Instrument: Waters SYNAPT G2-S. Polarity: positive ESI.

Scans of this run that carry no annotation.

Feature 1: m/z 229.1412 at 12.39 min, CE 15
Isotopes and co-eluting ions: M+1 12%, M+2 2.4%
215.0913,64 214.1228,83 187.0981,58 186.1121,67 176.0638,42
157.0854,39 151.0309,55 147.0908,100 146.0829,50 145.0756,86
144.0831,92 144.0785,30 126.0213,53 106.0639,78

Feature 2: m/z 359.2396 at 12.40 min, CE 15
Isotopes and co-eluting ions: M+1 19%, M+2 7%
359.2383,100 319.1361,4 251.0205,10 134.0947,9

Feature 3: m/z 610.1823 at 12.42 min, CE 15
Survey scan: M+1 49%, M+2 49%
528.8855,9 522.3871,11 516.4973,9 506.8675,9 417.0310,9
415.0385,9 384.9511,13 357.0697,21 356.0703,43 355.0700,100
343.1341,9 328.9995,12 326.9639,8 284.0492,12 283.2698,10
282.0530,17 281.0591,27 281.0509,25 268.0001,12 266.9992,52
222.0815,13 221.0866,27

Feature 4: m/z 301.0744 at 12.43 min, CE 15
290.2106,70 263.0424,47 258.1452,35 254.8107,37 252.9460,44
245.1368,100 213.1070,98 204.1734,42 184.0437,60 171.0996,47
155.0648,33 120.0826,56

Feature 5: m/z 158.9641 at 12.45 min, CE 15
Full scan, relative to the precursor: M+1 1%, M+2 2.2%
146.0734,100 121.0752,48 120.0664,52

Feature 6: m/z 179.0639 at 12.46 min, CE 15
179.0632,56 154.1558,48 136.0973,52 136.0205,51 135.0158,100
108.0028,18

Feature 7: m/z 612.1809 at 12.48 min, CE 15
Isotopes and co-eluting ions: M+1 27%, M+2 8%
612.1798,28 569.4329,16 501.3465,15 495.0402,14 439.4110,18
402.9848,28 358.0697,14 357.0665,62 356.0713,100 355.0700,36
328.9643,21 289.7025,15 285.0112,17 283.0474,35 282.0560,15
268.9971,50 268.0011,48 266.9978,62 222.0837,22 221.0864,31
207.0297,17 147.0654,43

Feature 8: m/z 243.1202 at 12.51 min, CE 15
226.0919,34 209.0404,36 187.1129,34 186.1138,84 177.1142,41
165.1156,61 162.1003,39 157.0909,45 153.1035,73 130.0676,39
124.0866,100

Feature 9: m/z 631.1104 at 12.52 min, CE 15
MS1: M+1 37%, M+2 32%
631.1060,100 434.0442,24 301.1350,24 243.9414,33 196.9342,38
175.0366,47 170.0297,43 158.9642,40

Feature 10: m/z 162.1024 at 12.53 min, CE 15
162.1038,100 147.0877,25 130.0633,26 108.0778,40 106.0505,25

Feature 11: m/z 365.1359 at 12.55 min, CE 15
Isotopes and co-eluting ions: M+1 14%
365.1384,100 361.1205,44 357.8800,56 355.9678,33 353.0792,34
348.2460,51 348.0461,37 345.3309,39 336.6878,78 334.2218,72
326.0765,42 318.9565,52 242.0545,35 241.8058,33 233.0669,34
217.2310,35 214.8046,43 198.7871,56 191.1317,37 187.7859,39
184.1270,38 119.1458,34

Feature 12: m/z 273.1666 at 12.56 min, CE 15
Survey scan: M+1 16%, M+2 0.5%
273.1660,84 268.2638,37 256.1566,76 251.7534,37 232.1438,63
231.1224,95 225.7896,39 211.9721,50 196.1851,42 190.1375,74
187.8824,84 184.0890,100 164.1803,37 149.0241,39 146.8602,39
134.0853,97

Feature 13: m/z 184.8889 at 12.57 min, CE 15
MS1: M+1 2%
170.0712,56 133.5332,100 110.0793,53

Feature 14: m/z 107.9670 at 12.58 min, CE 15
108.0812,100

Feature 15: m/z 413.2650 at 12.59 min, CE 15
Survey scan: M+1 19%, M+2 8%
413.2639,57 389.1464,74 373.1642,66 372.1744,40 372.1576,74
371.1626,74 311.2944,51 302.1429,86 275.0661,71 255.2592,100
176.1275,69 166.9194,66 161.0148,54 135.0046,83

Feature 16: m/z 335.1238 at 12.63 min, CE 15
319.2252,96 309.3185,100 202.1253,52 176.1180,52

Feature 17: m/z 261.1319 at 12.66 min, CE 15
261.1279,45 246.0661,43 244.0178,41 203.0789,90 199.1457,59
165.1270,100 162.0908,39 134.0838,51

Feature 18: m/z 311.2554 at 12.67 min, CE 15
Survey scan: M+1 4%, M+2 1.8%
217.1429,93 188.0652,100 179.1198,71 156.0780,61 146.0737,60
135.0783,82

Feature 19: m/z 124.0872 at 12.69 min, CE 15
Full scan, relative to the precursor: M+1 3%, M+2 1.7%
124.0848,100 116.9580,18 100.8497,25

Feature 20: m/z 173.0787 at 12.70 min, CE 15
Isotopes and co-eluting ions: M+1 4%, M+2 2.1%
159.0991,35 159.0771,32 143.0742,65 137.0925,51 135.0912,36
131.0621,100 117.0593,29 113.1154,43

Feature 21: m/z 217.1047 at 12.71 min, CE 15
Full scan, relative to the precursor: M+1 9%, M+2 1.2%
217.1063,100 204.0799,18 190.1089,24 189.0707,26 177.0507,32
175.1100,31 148.0895,19 146.0711,33 142.0638,58 118.0629,33

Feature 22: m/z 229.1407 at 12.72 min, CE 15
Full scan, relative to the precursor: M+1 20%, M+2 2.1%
229.1427,38 190.1245,49 189.1120,51 174.1030,51 173.0966,64
170.0983,72 162.1265,41 160.0887,49 149.0846,49 147.0961,46
145.0796,100 143.0639,38 134.0980,44 130.0682,64

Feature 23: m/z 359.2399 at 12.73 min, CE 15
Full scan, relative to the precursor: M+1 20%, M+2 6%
359.2410,100 334.6731,8 331.1119,5 329.9518,4 241.2676,4
232.8074,3 174.9936,3 164.1062,5

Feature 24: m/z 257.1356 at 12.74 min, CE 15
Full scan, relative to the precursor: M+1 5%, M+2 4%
257.1361,60 253.8018,64 252.2271,72 229.8168,74 213.9646,51
210.0775,47 208.9543,60 196.1163,89 195.9227,40 187.1294,87
176.8541,68 174.1264,77 170.0732,100 164.7930,45 157.0852,40
151.8783,70 142.9609,89 134.0926,47 129.9107,64 127.0573,68
120.8986,47 111.1396,62

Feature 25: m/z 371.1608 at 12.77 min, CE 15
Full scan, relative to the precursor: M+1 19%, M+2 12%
348.4437,58 326.1418,100 239.1246,65 195.9403,25 146.6156,29

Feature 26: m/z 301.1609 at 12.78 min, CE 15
301.1629,68 260.1860,86 255.1638,68 245.1602,86 172.1038,100
145.0790,86

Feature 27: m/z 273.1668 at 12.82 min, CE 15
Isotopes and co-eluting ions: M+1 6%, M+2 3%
273.1653,100 268.2056,28 266.7590,32 260.7704,19 256.1277,23
250.2802,23 248.9419,39 238.8868,18 233.7795,25 219.0818,22
213.0944,21 210.8923,18 196.9743,29 189.1864,23 183.0815,26
181.1954,34 168.0232,44 131.0446,35 127.9112,19 119.9942,18
111.9669,20 110.0716,26

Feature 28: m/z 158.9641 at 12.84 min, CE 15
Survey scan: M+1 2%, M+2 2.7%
140.0485,57 134.0850,52 133.0766,54 133.0640,52 130.0802,100
127.0569,57

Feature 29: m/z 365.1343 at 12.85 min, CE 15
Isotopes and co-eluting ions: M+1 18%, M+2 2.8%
365.1395,33 365.1305,43 325.7097,39 290.3524,26 277.2506,31
249.1853,39 241.0363,28 233.0370,28 221.1353,65 209.0778,43
153.0576,100

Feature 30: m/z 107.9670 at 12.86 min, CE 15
108.0800,100

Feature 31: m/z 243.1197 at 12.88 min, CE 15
223.9768,61 197.2044,40 194.2114,47 191.8063,49 183.1672,81
179.9270,61 175.0623,65 171.9390,61 161.0835,51 157.0534,42
155.1842,42 148.8923,40 147.0290,49 142.8663,40 138.0925,100
134.0991,44 128.0175,51 124.0859,68 115.0545,42 113.9366,44
108.1156,65 107.0645,63

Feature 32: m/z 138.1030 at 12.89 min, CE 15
138.1062,100 138.0898,89

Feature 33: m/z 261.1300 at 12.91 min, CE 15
261.1318,70 256.9593,29 233.1613,100 217.1395,45 188.0706,49
176.1469,43 173.0504,41 147.1084,74 144.0797,43 131.9532,39
122.0970,27 107.9677,45

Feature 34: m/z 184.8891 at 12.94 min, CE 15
170.0784,34 152.8575,26 147.0793,33 145.9493,46 145.0754,100
144.0007,24 133.0631,47 131.8654,50 127.0525,30 121.8497,28
120.9194,34 115.1201,41 107.0363,51 105.0446,28

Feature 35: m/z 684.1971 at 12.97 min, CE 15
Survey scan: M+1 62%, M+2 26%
469.3322,17 431.0832,15 430.0873,43 429.0886,84 400.9891,17
356.0692,17 355.0701,22 343.0132,38 342.0143,50 341.0193,100
326.0572,15 282.0495,27 281.0534,34 268.9849,28 268.0012,26
266.9976,24 221.0823,37 209.0114,20 208.0360,22 185.0013,20
184.8870,17 147.0659,38

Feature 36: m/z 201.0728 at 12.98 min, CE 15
162.0981,47 146.0976,66 121.0778,53 118.1574,100 117.0558,76

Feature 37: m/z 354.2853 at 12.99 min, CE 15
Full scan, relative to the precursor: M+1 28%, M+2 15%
329.1414,75 296.1198,100 256.1725,50 250.9758,72 240.1673,72
218.9205,78 217.1704,50 200.1059,72 184.8880,47 148.0867,59
103.0760,44

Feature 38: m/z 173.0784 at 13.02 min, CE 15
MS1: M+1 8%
158.1018,98 144.0817,90 142.0785,92 136.0966,75 130.0683,42
118.0660,100

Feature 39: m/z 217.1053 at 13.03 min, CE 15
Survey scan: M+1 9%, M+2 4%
217.1048,30 163.0972,61 162.1095,52 135.0936,55 133.0776,52
118.0664,100 109.0640,42

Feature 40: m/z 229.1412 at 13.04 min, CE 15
229.1411,100 214.1263,50 212.0812,36 200.1310,45 187.0522,23
186.0790,23 172.1111,28 172.0877,24 148.0856,31 142.0785,26
128.0496,26 107.0610,29

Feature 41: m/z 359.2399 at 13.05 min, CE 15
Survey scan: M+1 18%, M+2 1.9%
359.2398,100 348.1790,3 342.2855,4 320.1473,4 316.1432,9
291.8202,6 255.0152,6 238.1630,5 235.8903,9 235.0165,4
216.8345,5

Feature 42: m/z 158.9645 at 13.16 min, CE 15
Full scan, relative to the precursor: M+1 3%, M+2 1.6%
157.0891,36 156.0848,35 147.0662,58 146.0951,100 144.0812,44
135.0928,27 122.0839,29

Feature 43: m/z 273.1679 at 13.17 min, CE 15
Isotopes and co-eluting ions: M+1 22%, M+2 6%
273.1685,100 231.0382,12 230.1105,10 230.0724,6 223.1107,12
217.1352,6 214.1584,7 194.0956,7 147.0874,14 135.0623,7
131.0874,9 125.0723,12 106.0658,10

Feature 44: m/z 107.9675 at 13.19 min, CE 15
108.0826,100

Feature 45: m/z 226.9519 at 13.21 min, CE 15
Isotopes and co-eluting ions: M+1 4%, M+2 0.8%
225.1999,27 225.1907,25 214.8947,27 208.0773,19 173.1019,23
173.0933,24 165.8781,18 150.8808,28 150.8556,30 148.8472,15
148.0871,100 143.9179,34 139.9359,21 137.9848,18 133.1303,20
129.8915,23 114.0418,23 107.0613,22 102.0948,44 102.0366,28
100.9144,70 100.1346,26

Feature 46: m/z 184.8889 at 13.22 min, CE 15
172.0969,64 160.8521,89 145.1868,61 119.0625,100

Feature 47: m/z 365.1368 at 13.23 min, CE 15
319.1161,47 315.6681,59 238.9931,47 200.0787,62 188.9932,100
162.1608,56 161.0162,88

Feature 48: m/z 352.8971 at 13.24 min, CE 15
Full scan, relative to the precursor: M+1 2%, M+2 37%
335.1476,6 328.7282,16 297.2062,10 297.1949,8 287.2076,7
275.0037,20 244.1519,7 231.1460,43 230.1437,35 230.1373,100
214.1232,9 201.0691,8 193.1044,8 173.0702,17 149.0892,7
148.0874,70 134.9930,10 122.8944,10 103.0739,11

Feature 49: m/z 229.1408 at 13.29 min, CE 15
189.1146,58 185.2138,35 178.8222,35 174.1306,40 172.0907,58
161.7996,88 159.1448,35 151.8407,34 148.0840,100 146.9384,40
138.8742,44 134.9411,40 134.9134,37 130.9290,70 124.0879,50
122.0515,34 116.0223,35 115.0757,45 115.0466,39 109.8834,60
107.0578,56 104.0480,42

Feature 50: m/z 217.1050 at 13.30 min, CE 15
217.1062,48 209.8578,100 190.1257,73 175.0973,52 174.1284,29
170.0728,38 166.1158,29 161.1059,31 157.0770,40 149.1070,31
147.0798,31 146.0985,58 131.0748,45 131.0698,59 129.0587,40
124.0863,31 120.0815,69 118.0677,54

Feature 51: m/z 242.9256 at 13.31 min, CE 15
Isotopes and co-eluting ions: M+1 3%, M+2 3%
217.8671,27 210.0491,100 203.1284,35 197.0420,31 185.1092,40
174.1010,65 172.1183,25 172.1116,27 165.0443,25 162.0671,33
149.0784,38 144.0810,78 143.0746,38 141.0670,51 121.0767,71
119.0630,55 117.0424,47 115.8800,49 115.0557,42 111.0071,36

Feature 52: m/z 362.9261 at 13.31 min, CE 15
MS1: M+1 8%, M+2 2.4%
324.9833,42 283.1601,61 280.1310,56 242.1455,42 231.0946,44
227.1220,58 185.8869,56 158.9657,100 158.1104,44 107.9689,44

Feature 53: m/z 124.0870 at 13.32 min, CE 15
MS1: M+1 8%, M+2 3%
124.0872,100

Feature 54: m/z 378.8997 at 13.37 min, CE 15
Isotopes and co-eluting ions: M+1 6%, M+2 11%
303.9429,35 294.0025,34 282.8695,39 279.8340,36 278.8555,58
278.8434,46 275.0071,47 268.7433,60 262.3194,34 254.8407,61
247.8487,62 246.8552,39 238.9564,52 216.1205,56 214.9162,64
192.8362,39 172.9166,82 163.8811,53 158.9290,40 156.9058,100
146.9351,42 131.0581,34

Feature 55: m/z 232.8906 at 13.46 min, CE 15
216.8798,36 190.8511,30 188.9183,36 175.9166,42 158.1008,39
154.9073,43 139.9266,37 134.8918,100 132.9034,79 122.9669,51
122.0923,27 109.9316,40

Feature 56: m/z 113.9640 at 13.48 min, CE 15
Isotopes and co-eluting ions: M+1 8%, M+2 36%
111.7127,37 110.3528,29 109.4718,31 107.4877,24 105.2068,34
104.1483,38 102.3401,35 101.9007,100 100.0716,61

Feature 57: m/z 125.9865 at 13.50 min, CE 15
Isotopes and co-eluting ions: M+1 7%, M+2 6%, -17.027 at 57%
101.5429,100

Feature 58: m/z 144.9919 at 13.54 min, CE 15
143.0571,62 133.1371,62 133.1081,38 119.1087,51 109.1091,54
104.0091,100 102.9991,41

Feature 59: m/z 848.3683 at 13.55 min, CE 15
789.6639,43 778.5693,100 740.9161,33 732.0430,28 728.7235,29
713.0383,30 643.9973,30 631.0698,30 606.2757,34 579.9988,31
551.8797,29 538.2263,33 536.7393,30 531.0681,26 476.0991,30
419.3777,29 410.3472,26 309.1276,30 145.8542,38 123.9187,72
109.0933,54 101.0095,54

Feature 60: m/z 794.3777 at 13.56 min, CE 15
778.5751,33 733.4900,51 711.1953,51 706.6005,43 693.8174,36
687.6825,36 666.4808,43 654.6949,38 632.1236,61 620.3713,54
604.0718,56 586.7781,36 562.3509,72 549.5635,41 545.3204,49
522.2556,52 486.5229,41 463.8189,48 396.6524,61 380.4401,100
229.1685,59 224.0845,43
